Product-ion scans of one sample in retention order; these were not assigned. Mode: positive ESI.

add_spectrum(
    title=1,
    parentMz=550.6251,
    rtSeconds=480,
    mass=[550.6252,548.6099,548.3856,547.3414,471.2123,469.2268,390.2272,349.1954,299.3284,298.3316,261.1248,237.0883,223.0693,193.0531,186.9634,184.8562,169.0141,132.9460,122.9979,104.9446],
    intensity=[1000,12,13,11,13,12,11,13,11,20,13,15,14,15,11,34,11,31,18,66]
)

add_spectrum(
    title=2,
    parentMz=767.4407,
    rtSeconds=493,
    mass=[687.4453,686.4406,685.4380,519.2543,186.9636,104.9446,102.0799],
    intensity=[106,492,1000,35,25,32,59]
)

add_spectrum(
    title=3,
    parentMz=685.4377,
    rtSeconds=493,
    mass=[685.4377],
    intensity=[1000]
)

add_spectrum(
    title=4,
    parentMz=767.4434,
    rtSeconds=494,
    mass=[687.4445,686.4424,685.4380,102.0795],
    intensity=[122,471,1000,29]
)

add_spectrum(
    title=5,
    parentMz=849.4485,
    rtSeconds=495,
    mass=[687.4404,686.4420,685.4377,186.9637,104.9442],
    intensity=[115,389,1000,57,50]
)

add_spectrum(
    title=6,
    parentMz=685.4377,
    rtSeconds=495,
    mass=[685.4375],
    intensity=[1000]
)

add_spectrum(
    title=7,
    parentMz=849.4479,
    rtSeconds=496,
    mass=[688.4496,687.4445,686.4433,685.4385,186.9648,104.9436],
    intensity=[23,129,450,1000,57,34]
)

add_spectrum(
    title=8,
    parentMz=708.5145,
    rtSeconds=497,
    mass=[708.5167,705.4384,687.4683,665.4689,664.4567,663.4563,609.3984,608.3923,607.3911,553.3313,552.3305,551.3259,496.3281,496.2663,495.2618,440.1984,439.1995,363.1720,266.8672,231.0335,186.9612,104.9439],
    intensity=[32,71,24,81,375,817,92,348,795,136,407,1000,25,227,604,28,112,41,40,28,48,51]
)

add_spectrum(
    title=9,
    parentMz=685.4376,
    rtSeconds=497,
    mass=[685.4377],
    intensity=[1000]
)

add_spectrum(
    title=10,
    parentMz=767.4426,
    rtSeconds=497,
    mass=[687.4465,686.4401,685.4377,102.0795],
    intensity=[113,483,1000,40]
)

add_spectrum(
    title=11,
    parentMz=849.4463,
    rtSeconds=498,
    mass=[687.4463,686.4407,685.4376,186.9650,104.9436],
    intensity=[104,456,1000,42,39]
)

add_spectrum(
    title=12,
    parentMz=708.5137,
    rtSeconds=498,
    mass=[708.5096,665.4623,664.4601,663.4546,609.3922,608.3918,607.3892,553.3369,552.3298,551.3265,497.2613,496.2632,495.2606,440.2006,439.1912,384.1320,379.0142,266.8795,176.0354,175.0012,160.9826,104.9454],
    intensity=[27,99,337,722,76,461,1000,44,392,802,47,201,699,30,121,24,25,23,25,24,36,26]
)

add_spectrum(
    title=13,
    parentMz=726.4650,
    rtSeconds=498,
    mass=[687.4452,686.4413,685.4374],
    intensity=[109,486,1000]
)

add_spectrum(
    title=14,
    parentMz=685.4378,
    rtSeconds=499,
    mass=[685.4377],
    intensity=[1000]
)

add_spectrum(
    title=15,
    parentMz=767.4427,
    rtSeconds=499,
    mass=[687.4435,686.4413,685.4376,102.0787],
    intensity=[113,467,1000,32]
)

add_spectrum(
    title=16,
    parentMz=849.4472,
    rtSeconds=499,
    mass=[687.4409,686.4423,685.4374,186.9652,104.9444],
    intensity=[109,438,1000,44,34]
)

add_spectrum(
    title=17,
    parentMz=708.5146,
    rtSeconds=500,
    mass=[708.5140,666.4537,665.4655,664.4581,663.4547,610.3992,609.3929,608.3947,607.3925,553.3355,552.3300,551.3257,519.2461,497.2700,496.2626,495.2627,440.2018,439.1964,401.1609,383.1357,186.9660,104.9427],
    intensity=[59,23,92,439,776,34,112,457,1000,93,362,958,25,35,230,897,41,97,26,24,32,30]
)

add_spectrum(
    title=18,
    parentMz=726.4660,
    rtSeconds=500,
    mass=[687.4439,686.4413,685.4377],
    intensity=[109,478,1000]
)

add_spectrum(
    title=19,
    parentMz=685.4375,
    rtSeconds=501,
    mass=[685.4377],
    intensity=[1000]
)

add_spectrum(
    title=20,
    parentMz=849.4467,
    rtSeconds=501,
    mass=[687.4441,686.4412,685.4379,186.9637,104.9439],
    intensity=[110,429,1000,49,46]
)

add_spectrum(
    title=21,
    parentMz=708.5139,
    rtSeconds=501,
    mass=[708.5120,705.4254,665.4617,664.4597,663.4573,609.3936,608.3956,607.3897,553.3350,552.3286,551.3260,497.2689,496.2633,495.2615,439.1973,186.9659,132.9493,104.9448],
    intensity=[26,23,80,396,568,117,351,1000,40,281,936,26,224,689,125,42,26,20]
)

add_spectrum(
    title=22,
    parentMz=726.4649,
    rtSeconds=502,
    mass=[687.4447,686.4414,685.4380],
    intensity=[111,486,1000]
)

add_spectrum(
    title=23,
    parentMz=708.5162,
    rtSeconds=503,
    mass=[665.4656,664.4575,663.4554,609.4006,608.3954,607.3938,553.3318,552.3318,551.3258,497.2643,496.2671,495.2612,440.2035,439.1979,186.9651],
    intensity=[57,372,596,89,433,869,79,409,1000,33,264,639,29,103,34]
)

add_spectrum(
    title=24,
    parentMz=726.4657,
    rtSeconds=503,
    mass=[687.4452,686.4424,685.4390],
    intensity=[114,486,1000]
)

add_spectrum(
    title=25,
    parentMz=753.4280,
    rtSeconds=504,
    mass=[687.4469,686.4395,685.4390,663.4538,607.4033,551.3322,88.0597],
    intensity=[118,405,1000,38,21,22,108]
)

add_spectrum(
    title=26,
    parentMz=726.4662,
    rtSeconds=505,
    mass=[687.4454,686.4424,685.4388],
    intensity=[109,468,1000]
)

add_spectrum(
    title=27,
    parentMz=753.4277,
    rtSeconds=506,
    mass=[687.4450,686.4426,685.4387,607.3868,551.3301,95.9927,90.0406,88.0591],
    intensity=[129,500,1000,23,25,22,30,74]
)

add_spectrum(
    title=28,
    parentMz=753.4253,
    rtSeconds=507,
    mass=[687.4462,686.4396,685.4366,664.4547,663.4434,551.3219,495.2581,88.0598],
    intensity=[112,450,1000,29,26,21,23,86]
)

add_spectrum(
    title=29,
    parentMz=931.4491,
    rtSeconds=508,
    mass=[686.4439,685.4346,273.1490,273.0734,271.9547,271.1290,269.9778,269.1201,268.9775,265.1631,189.9354,187.9706,186.9639,176.0381,104.9444],
    intensity=[225,393,98,38,81,38,97,83,816,47,55,39,1000,36,481]
)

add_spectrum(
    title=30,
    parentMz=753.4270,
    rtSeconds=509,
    mass=[688.4541,687.4469,686.4447,685.4375,663.4577,608.3968,551.3136,495.2589,90.0400,88.0613],
    intensity=[21,106,567,1000,23,33,22,34,29,76]
)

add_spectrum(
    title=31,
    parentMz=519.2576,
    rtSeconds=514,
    mass=[519.2589,517.3871,437.1853,356.2142,345.1383,341.1393,321.1510,268.9801,249.1222,238.0810,196.9602,186.9625,175.0017,107.9197,104.9439],
    intensity=[1000,63,18,18,21,19,20,18,19,19,18,44,20,34,38]
)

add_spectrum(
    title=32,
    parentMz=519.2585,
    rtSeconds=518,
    mass=[519.2565,517.3625,517.2934,351.1642,293.1127,277.1170,271.0930,193.0547,186.9619,176.0300,175.0031,122.9975,104.9441],
    intensity=[1000,27,32,24,25,15,21,17,43,20,26,31,39]
)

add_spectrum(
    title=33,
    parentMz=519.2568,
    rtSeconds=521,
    mass=[519.2579,517.3749,516.4276,438.1966,437.2082,436.2464,337.0860,320.2360,317.1866,311.1270,295.1483,237.0862,209.0492,197.0506,195.0697,193.0554,122.9960,104.9425],
    intensity=[1000,40,16,14,21,12,18,15,13,16,15,15,14,13,14,12,14,18]
)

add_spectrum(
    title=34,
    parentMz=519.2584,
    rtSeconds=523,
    mass=[519.2582,517.4202,517.3590,437.1807,323.1304,303.0449,295.1347,235.1048,231.0300,186.9639,179.0418,174.9974,122.9974,104.9446],
    intensity=[1000,17,31,18,16,17,13,31,16,20,21,28,24,16]
)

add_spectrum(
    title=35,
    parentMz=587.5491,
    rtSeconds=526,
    mass=[587.5500,585.5306,585.4824,585.4435,580.9220,565.9087,519.2644,337.0915,176.0329,175.0000,132.9459,123.0005,104.9450],
    intensity=[1000,109,27,23,23,31,56,18,26,20,32,16,43]
)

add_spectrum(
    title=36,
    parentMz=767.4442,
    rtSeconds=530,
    mass=[687.4426,686.4422,685.4399,110.0141,104.9442,102.0805],
    intensity=[128,461,1000,25,51,61]
)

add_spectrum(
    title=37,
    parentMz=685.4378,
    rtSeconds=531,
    mass=[685.4375],
    intensity=[1000]
)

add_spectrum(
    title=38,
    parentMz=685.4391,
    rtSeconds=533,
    mass=[685.4383],
    intensity=[1000]
)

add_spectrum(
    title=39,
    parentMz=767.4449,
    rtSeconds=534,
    mass=[765.4196,687.4438,686.4428,685.4389,102.0787],
    intensity=[33,138,418,1000,32]
)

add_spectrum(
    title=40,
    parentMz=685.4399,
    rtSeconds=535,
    mass=[685.4398],
    intensity=[1000]
)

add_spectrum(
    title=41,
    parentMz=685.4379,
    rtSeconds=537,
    mass=[685.4374],
    intensity=[1000]
)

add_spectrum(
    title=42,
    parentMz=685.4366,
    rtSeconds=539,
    mass=[685.4368,519.2588],
    intensity=[1000,7]
)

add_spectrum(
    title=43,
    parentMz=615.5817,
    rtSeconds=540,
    mass=[615.5799,613.5557,613.5192,613.4142,613.3266,559.5120,437.1971,353.1304,329.1446,323.1376,235.1032,225.0818,186.9633,181.0522,159.0055,132.9472,122.9986,120.9434,104.9440],
    intensity=[1000,12,14,12,13,13,8,7,9,9,7,7,10,11,8,13,10,7,26]
)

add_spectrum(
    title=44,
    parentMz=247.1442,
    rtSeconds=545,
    mass=[184.8594,166.9746,165.0799,148.0487,124.0433,104.9436,83.0058],
    intensity=[57,86,46,304,1000,129,65]
)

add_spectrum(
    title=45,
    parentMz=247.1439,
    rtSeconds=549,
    mass=[184.8548,166.9755,149.0455,148.0497,125.0481,124.0444,107.0137,104.9460,83.0053,82.8893,80.8920],
    intensity=[105,82,49,301,116,1000,166,58,74,51,107]
)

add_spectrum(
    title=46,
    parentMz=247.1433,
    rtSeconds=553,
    mass=[189.0829,184.8573,165.0786,148.0494,125.0464,124.0433,107.9188,83.0061,82.8908,80.8945],
    intensity=[50,132,87,305,128,1000,65,60,47,68]
)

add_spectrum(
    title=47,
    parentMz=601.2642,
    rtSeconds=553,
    mass=[579.9252,561.9231,521.2584,520.2594,519.2586,351.8600,337.0932,266.8743,184.8570,107.9204],
    intensity=[30,21,39,332,1000,21,22,27,124,27]
)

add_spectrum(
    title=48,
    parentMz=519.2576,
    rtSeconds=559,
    mass=[519.2584,347.7763,302.8069,300.7939,284.7971,258.7999,244.8196,242.8253,198.8344,196.8353,186.8528,184.8573,140.8600,138.8657,104.9427,82.8893,80.8929],
    intensity=[1000,13,12,21,22,14,51,49,14,12,18,106,16,34,15,14,29]
)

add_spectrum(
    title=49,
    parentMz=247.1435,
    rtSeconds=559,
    mass=[189.0819,165.0783,149.0540,148.0491,125.0461,124.0434,107.0120,80.8929],
    intensity=[28,80,28,252,75,1000,139,33]
)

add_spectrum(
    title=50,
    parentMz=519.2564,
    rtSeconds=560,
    mass=[519.2563,364.1631,353.0760,268.9814,254.9583,251.1187,244.8231,243.8234,242.8226,240.8293,228.9599,226.8541,206.9099,204.9108,186.9637,185.8587,184.8563,146.9356,132.9452,128.9133,104.9440,80.8933],
    intensity=[1000,20,44,56,27,19,24,19,58,19,91,34,21,19,169,27,81,18,23,28,69,35]
)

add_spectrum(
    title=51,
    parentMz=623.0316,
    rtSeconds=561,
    mass=[623.0295,558.0156,541.0099,540.0025,477.9813,475.9911,455.9843,393.9587,392.9783,378.9586,308.8632,289.9236,268.9790,244.9298,230.9322,228.9578,226.8534,214.9405,188.9392,186.9626,184.8567,64.9170],
    intensity=[302,113,33,280,64,73,46,47,85,73,52,52,35,51,57,1000,54,70,41,46,58,47]
)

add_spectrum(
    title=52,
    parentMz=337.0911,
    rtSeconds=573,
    mass=[337.0901,292.9690,290.8957,288.8964,270.8835,256.9420,253.8769,248.8768,247.8770,246.8825,244.8852,235.8660,228.8663,210.8578,186.9657,175.0012,154.9234,152.9346,148.9239,104.9443,98.9266,90.9269],
    intensity=[208,114,80,160,63,57,123,45,48,90,107,47,44,58,123,45,44,83,49,1000,76,74]
)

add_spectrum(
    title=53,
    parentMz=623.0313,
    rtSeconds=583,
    mass=[623.0322,558.0142,541.0058,540.0033,477.9827,475.9883,457.9725,455.9785,415.9634,413.9687,393.9609,353.9456,351.9468,331.9405],
    intensity=[1000,280,90,825,268,152,44,130,87,92,129,36,60,67]
)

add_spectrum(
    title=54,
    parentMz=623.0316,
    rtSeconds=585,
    mass=[623.0325,559.0180,558.0147,541.0051,540.0030,477.9844,475.9893,457.9765,455.9819,415.9647,413.9684,393.9601,353.9445,351.9463,331.9392,291.9224,289.9235],
    intensity=[1000,38,291,84,852,324,161,50,139,138,108,139,37,71,78,36,43]
)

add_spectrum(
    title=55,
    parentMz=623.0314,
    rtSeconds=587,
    mass=[623.0320,558.0143,541.0042,540.0026,478.9846,477.9842,475.9870,457.9771,455.9810,415.9636,413.9676,393.9594,353.9437,351.9464,331.9396,289.9239],
    intensity=[1000,268,100,809,38,272,151,62,143,115,119,147,37,77,89,41]
)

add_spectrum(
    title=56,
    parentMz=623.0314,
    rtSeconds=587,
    mass=[623.0322,558.0141,541.0060,540.0025,477.9836,475.9879,457.9745,455.9807,415.9642,413.9681,393.9592,353.9437,351.9471,331.9387,291.9216,289.9250],
    intensity=[1000,286,105,807,268,178,51,132,105,118,158,39,69,69,38,43]
)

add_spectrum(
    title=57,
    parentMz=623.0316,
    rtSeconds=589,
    mass=[623.0324,558.0138,541.0060,540.0027,478.9818,477.9836,475.9870,457.9738,455.9797,415.9631,413.9672,393.9603,353.9417,351.9467,331.9391,291.9209,290.9091,289.9243],
    intensity=[1000,365,107,883,40,359,187,50,167,127,132,194,39,52,85,41,39,72]
)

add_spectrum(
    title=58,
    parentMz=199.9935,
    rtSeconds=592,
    mass=[175.9543,152.9699,152.9331,151.9321,150.9303,148.9249,134.9556,134.9167,133.9194,132.9174,128.9090,116.9405,98.9257,90.8960,71.8948],
    intensity=[20,99,50,40,72,96,237,44,42,68,38,522,1000,31,29]
)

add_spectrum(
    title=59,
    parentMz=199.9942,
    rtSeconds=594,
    mass=[176.9482,170.9478,152.9702,152.9334,151.9331,150.9278,148.9235,143.9168,134.9554,134.9180,133.9187,132.9183,130.9232,116.9411,98.9257,90.8968,72.8799,71.8936],
    intensity=[28,21,80,59,57,74,128,20,243,32,53,76,37,493,1000,25,39,31]
)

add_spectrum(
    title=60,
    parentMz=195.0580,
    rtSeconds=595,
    mass=[195.0574,173.9513,168.9455,155.9376,150.9312,148.9349,142.9144,139.0292,138.0259,132.9170,130.9214,129.9528,122.9990,111.9378,110.0251,108.9107,100.8937,90.8960,88.9167,88.8988,72.8796,70.9000],
    intensity=[122,64,132,128,986,116,286,33,368,1000,95,31,51,89,118,63,89,268,78,25,212,172]
)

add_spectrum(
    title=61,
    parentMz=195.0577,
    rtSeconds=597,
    mass=[195.0582,173.9521,168.9459,155.9372,150.9309,148.9351,142.9148,139.0281,138.0259,132.9171,130.9215,129.9537,122.9990,111.9385,110.0247,108.9119,100.8944,90.8960,88.9161,83.0066,72.8800,70.8997],
    intensity=[126,90,104,121,979,96,273,36,465,1000,123,44,79,96,72,39,71,267,66,31,198,134]
)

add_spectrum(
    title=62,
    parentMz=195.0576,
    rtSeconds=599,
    mass=[195.0583,173.9518,168.9452,155.9381,150.9312,148.9343,142.9144,139.0305,138.0258,132.9171,130.9207,129.9532,122.9999,111.9382,110.0248,108.9116,100.8943,90.8955,88.9140,83.0057,72.8803,70.9001],
    intensity=[167,122,94,151,1000,114,263,40,520,885,81,55,48,76,114,44,73,222,36,36,184,126]
)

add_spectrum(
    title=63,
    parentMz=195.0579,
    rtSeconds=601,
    mass=[195.0580,173.9524,168.9452,155.9368,150.9312,148.9354,142.9149,139.0302,138.0261,132.9171,130.9208,129.9528,122.9980,111.9377,110.0255,108.9109,100.8942,90.8957,88.9156,83.0063,72.8797,70.9001],
    intensity=[173,120,92,112,1000,101,284,40,562,963,85,66,52,75,125,43,89,252,57,36,198,114]
)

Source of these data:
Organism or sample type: Bacteroides thetaiotaomicron
Instrument: impact HD
Setting: anaerobic
Medium: diluted BHI
Time: 48 h
Strain: VPI-5482
Treatment: coffee extract
Extract: 50% methanol-water
Project: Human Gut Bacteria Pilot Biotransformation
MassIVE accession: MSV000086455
